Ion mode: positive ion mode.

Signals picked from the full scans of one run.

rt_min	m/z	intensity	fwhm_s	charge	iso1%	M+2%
6.88	273.917	4.8e3	15	-	-	-
6.88	424.183	2.3e3	12	-	-	-
6.89	341.306	8.1e3	3	1	21	-
6.89	369.126	2.7e3	3	-	-	-
6.89	82.018	2.8e3	1	-	-	-
6.89	260.641	2.2e3	3	-	-	-
6.90	428.587	2.1e3	2	-	-	-
6.91	104.106	8.9e3	3	-	-	-
6.91	281.662	7.4e3	3	2	31	-
6.91	546.354	7.2e3	3	1	26	-
6.91	608.325	2.8e3	3	-	-	-
6.91	752.527	2.7e3	3	-	-	-
6.92	229.139	3.8e3	31	-	-	-
6.92	705.593	2.1e3	4	-	-	-
6.93	125.086	4.9e3	19	-	-	-
6.93	82.014	2.8e3	7	-	-	-
6.94	433.254	2.6e3	4	-	-	-
6.95	732.550	2.7e3	4	1	38	-
6.95	257.939	2.3e3	8	-	-	-
6.95	223.990	2.1e3	10	-	-	-
6.98	309.204	7.4e3	3	1	17	-
6.98	688.520	3.2e3	3	1	34	-
6.98	297.239	4.6e3	5	1	20	-
6.98	275.912	2.2e3	17	-	-	-
6.99	115.963	6.5e3	122	-	-	-
6.99	117.959	2.8e3	120	-	-	-
6.99	341.267	2.6e3	3	-	-	-
6.99	290.907	2.1e3	7	-	-	-
6.99	125.086	5.6e3	6	-	-	-
6.99	282.903	3.3e3	4	-	-	-
6.99	389.230	2.5e3	4	-	-	-
7.00	400.378	8.0e3	3	1	29	-
7.00	644.494	3.9e3	3	1	35	-
7.01	280.098	8.0e3	1	-	-	-
7.01	316.056	7.8e3	2	-	-	-
7.01	231.909	7.8e3	2	-	-	-
7.01	338.344	7.8e3	2	-	-	-
7.01	310.310	6.4e3	4	-	-	-
7.01	151.035	5.4e3	43	-	-	-
7.01	319.197	4.5e3	3	-	-	-
7.01	316.933	4.4e3	2	-	-	-
7.01	340.302	2.5e3	2	-	-	-
7.01	204.891	2.1e3	23	-	-	-
7.02	441.189	8.6e3	3	1	23	-
7.02	273.917	5.7e3	11	-	-	-
7.02	167.548	2.3e3	27	-	-	-
7.02	475.281	2.1e3	5	-	-	-
7.02	448.291	3.2e3	3	-	-	-
7.02	403.233	2.2e3	4	-	-	-
7.03	566.275	5.0e3	4	-	-	-
7.03	600.467	4.7e3	3	-	-	-
7.03	588.255	2.7e3	3	-	-	-
7.03	500.243	2.3e3	4	-	-	-
7.03	583.263	2.3e3	3	-	-	-
7.03	477.227	9.7e3	4	-	-	-
7.03	261.137	9.2e3	2	-	-	-
7.03	538.244	7.0e3	3	1	27	47
7.03	560.418	2.7e3	2	-	-	-
7.03	290.137	2.3e3	4	-	-	-
7.03	604.437	2.2e3	7	-	-	-
7.03	302.616	2.1e3	4	-	-	-
7.04	269.643	5.5e3	3	-	-	-
7.04	480.404	4.3e3	4	1	39	-
7.04	518.253	4.0e3	4	-	-	-
7.04	461.262	3.6e3	3	-	-	-
7.04	273.166	2.5e3	6	-	-	-
7.04	501.298	2.4e3	3	2	63	-
7.04	273.163	2.8e3	5	-	-	-
7.05	522.317	7.4e3	3	2	54	-
7.05	556.442	5.3e3	4	1	29	-
7.05	427.302	4.0e3	2	-	-	-
7.05	522.322	7.4e3	2	2	54	-
7.05	427.308	4.0e3	7	-	-	-
7.05	333.624	2.7e3	4	2	39	-
7.05	273.674	2.2e3	3	-	-	-
7.05	280.095	2.1e3	9	-	-	-
7.06	290.665	1.4e4	3	2	32	-
7.06	562.324	1.3e4	3	1	29	12
7.06	506.359	1.2e4	3	1	27	-
7.06	487.278	9.5e3	3	-	-	-
7.06	592.343	6.5e3	3	1	37	19
7.06	332.625	5.7e3	3	2	37	-
7.06	631.325	5.6e3	3	1	26	-
7.06	546.593	4.7e3	2	-	-	-
7.06	315.650	4.4e3	3	2	52	-
7.06	294.187	3.8e3	3	2	43	-
7.06	311.162	3.5e3	3	2	39	-
7.06	530.378	3.4e3	3	1	29	-
7.06	303.192	3.2e3	3	2	48	-
7.06	614.335	2.9e3	3	1	35	-
7.06	646.280	2.8e3	3	1	62	51
7.06	258.130	2.8e3	9	-	-	-
7.06	291.646	2.7e3	3	-	-	-
7.06	283.179	2.4e3	3	-	-	-
7.06	332.133	2.2e3	3	-	-	-
7.06	554.332	2.1e3	3	2	82	-
7.06	605.544	2.1e3	2	-	-	-
7.06	290.669	1.5e4	3	2	29	-
7.06	323.638	1.3e4	4	2	31	-
7.06	543.344	1.1e4	3	2	59	-
7.06	625.312	9.2e3	3	-	-	-
7.06	282.669	6.3e3	3	-	-	-
7.06	626.302	5.4e3	3	1	24	30
7.06	630.306	3.4e3	3	-	-	-
7.06	552.329	2.2e3	3	2	62	-
7.07	735.417	3.9e3	3	1	42	-
7.07	512.415	6.0e3	3	1	25	-
7.07	400.305	2.9e3	6	-	-	-
7.08	370.359	3.3e3	8	-	-	-
7.09	473.344	2.8e3	3	-	-	-
7.09	473.352	2.7e3	3	-	-	-
7.10	450.290	4.2e3	18	-	-	-
7.10	744.554	2.4e3	22	-	-	-
7.10	407.338	2.3e3	3	-	-	-
7.10	424.363	2.3e3	4	-	-	-
7.10	275.912	2.2e3	15	-	-	-
7.11	266.935	2.5e3	27	-	-	-
7.11	239.966	6.5e3	6	-	-	-
7.11	429.319	4.0e3	3	-	-	-
7.11	236.070	2.3e3	7	-	-	-
7.12	273.914	5.1e3	3	-	-	-
7.12	385.292	4.7e3	3	1	25	-
7.12	195.992	2.9e3	56	-	-	-
7.12	82.018	2.4e3	5	-	-	-
7.12	363.312	2.3e3	3	-	-	-
7.12	223.990	2.0e3	5	-	-	-
7.13	169.044	3.0e3	22	-	-	-
7.13	280.263	2.7e3	4	1	31	-
7.13	508.340	1.3e4	3	1	24	-
7.13	341.265	7.4e3	3	1	21	-
7.13	282.903	3.2e3	4	-	-	-
7.13	399.261	2.7e3	41	-	-	-
7.13	560.415	2.3e3	8	-	-	-
7.14	257.939	2.4e3	19	-	-	-
7.14	297.239	5.1e3	4	1	17	-
7.14	458.418	2.6e3	8	1	25	-
7.15	82.014	2.3e3	18	-	-	-
7.15	294.670	2.9e3	3	2	41	-
7.15	311.256	2.4e3	4	-	-	-
7.16	174.956	2.4e3	90	-	-	-
7.16	572.368	2.2e3	3	1	31	-
7.17	273.917	5.4e3	19	-	-	-
7.17	238.943	2.5e3	124	-	-	-
7.18	523.245	7.6e3	3	-	-	-
7.18	530.347	6.8e3	3	1	26	-
7.18	282.907	3.1e3	4	-	-	-
7.18	485.293	2.2e3	4	-	-	-
7.19	232.890	4.2e3	30	-	-	-
7.19	564.262	2.1e3	8	-	-	-
7.19	282.903	2.8e3	15	-	-	-
7.19	236.073	2.3e3	10	-	-	-
7.20	485.113	5.2e3	3	-	-	-
7.20	272.933	3.0e3	12	-	-	-
7.20	548.296	2.9e3	10	1	31	-
7.20	282.635	2.3e3	8	-	-	-
7.20	526.314	1.1e4	8	-	-	-
7.20	225.911	8.0e3	82	-	-	-
7.20	124.958	3.5e3	52	-	-	-
7.20	354.283	3.3e3	43	-	-	-
7.21	284.913	2.2e3	2	-	-	-
7.21	303.231	8.1e3	3	1	20	-
7.21	341.178	4.9e3	3	1	18	-
7.21	725.549	3.6e3	6	1	50	-
7.22	341.305	2.4e3	11	-	-	-
7.22	527.316	2.7e3	9	-	-	-
7.22	469.347	2.5e3	3	-	-	-
7.22	524.249	2.3e3	6	1	39	-
7.23	466.549	1.5e4	2	-	-	-
7.23	252.643	1.2e4	3	2	30	-
7.23	504.278	1.1e4	3	-	-	-
7.23	461.233	5.8e3	3	1	20	-
7.23	522.249	4.7e3	3	-	-	-
7.23	550.283	3.4e3	3	1	39	-
7.23	735.417	3.2e3	4	1	45	-
7.23	484.249	2.7e3	3	-	-	-
7.23	505.275	2.4e3	2	-	-	-
7.23	534.302	2.3e3	1	1	39	-
7.24	294.312	5.2e3	3	1	20	-
7.25	508.378	5.3e3	3	-	-	-
7.25	354.282	3.6e3	5	-	-	-
7.25	209.119	3.1e3	3	2	30	-
7.26	510.391	9.1e3	3	1	25	-
7.26	401.264	7.2e3	3	1	23	-
7.26	379.283	6.3e3	3	1	23	-
7.26	374.302	3.5e3	4	-	-	-
7.26	463.239	2.7e3	2	-	-	-
7.27	501.085	2.6e3	3	1	44	34
7.27	274.273	2.1e3	26	-	-	-
7.27	388.391	8.1e3	3	1	27	-
7.27	282.277	2.3e3	5	-	-	-
7.28	280.095	2.3e3	8	-	-	-
7.28	614.483	2.3e3	7	1	47	-
7.28	82.017	2.1e3	3	-	-	-
7.28	236.070	2.1e3	3	-	-	-
7.29	279.233	5.7e3	3	-	-	-
7.29	317.179	3.3e3	2	-	-	-
7.29	124.956	3.3e3	3	-	-	-
7.30	399.769	5.2e3	72	-	-	-
7.30	133.063	4.0e3	160	-	-	-
7.30	570.458	2.8e3	6	1	35	-
